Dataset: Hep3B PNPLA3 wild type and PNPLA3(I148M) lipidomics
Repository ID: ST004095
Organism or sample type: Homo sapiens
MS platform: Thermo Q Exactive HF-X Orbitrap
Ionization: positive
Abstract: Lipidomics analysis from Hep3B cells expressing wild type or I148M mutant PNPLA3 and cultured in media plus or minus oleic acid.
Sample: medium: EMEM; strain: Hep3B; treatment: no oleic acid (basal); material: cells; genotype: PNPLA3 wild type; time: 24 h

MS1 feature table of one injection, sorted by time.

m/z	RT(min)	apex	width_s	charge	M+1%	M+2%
1010.8728	21.08	3.0e6	4	1	86	-
975.7766	21.08	2.3e6	3	1	58	-
996.8905	21.08	1.4e6	4	-	-	-
271.1512	21.08	7.1e5	9	-	-	-
951.7762	21.10	5.4e6	4	1	60	-
968.8646	21.10	3.5e6	11	1	69	-
972.8946	21.10	3.1e6	4	-	-	-
604.6027	21.10	1.8e6	4	-	-	-
1869.6718	21.10	1.8e6	4	-	-	-
1752.6032	21.10	1.1e6	5	-	-	-
352.2454	21.10	9.4e5	12	-	-	-
1843.6612	21.11	4.3e6	4	1	111	-
896.9233	21.11	3.5e6	6	-	-	-
482.4049	21.11	1.8e6	41	-	-	-
1841.6450	21.11	1.5e6	4	1	143	-
971.8765	21.11	1.4e6	4	-	-	-
964.9096	21.11	1.3e6	20	-	-	-
659.5978	21.11	1.0e6	5	-	-	-
912.8441	21.13	3.4e6	5	-	-	-
1823.6063	21.13	2.4e6	4	-	-	-
897.9158	21.13	2.1e6	4	-	-	-
614.4831	21.13	1.6e6	22	-	-	-
946.8768	21.14	5.9e6	5	1	52	-
905.7298	21.14	5.4e6	3	-	-	-
226.2035	21.14	2.5e6	6	-	-	-
905.9418	21.15	6.7e6	3	-	-	-
1770.5794	21.15	4.3e6	5	1	173	109
945.8620	21.15	3.3e6	6	-	-	-
226.2103	21.15	2.3e6	5	-	-	-
904.3321	21.15	1.9e6	5	-	-	-
226.4547	21.15	1.5e6	5	-	-	-
226.4608	21.15	1.3e6	5	-	-	-
899.7446	21.18	6.1e6	6	1	49	-
878.3359	21.18	3.1e6	4	-	-	-
219.9508	21.18	2.3e6	5	-	-	-
219.9568	21.18	2.1e6	6	-	-	-
871.2449	21.20	4.1e6	8	-	-	-
219.6997	21.20	4.0e6	6	-	-	-
219.7063	21.20	3.0e6	6	-	-	-
887.5017	21.20	2.3e6	4	-	-	-
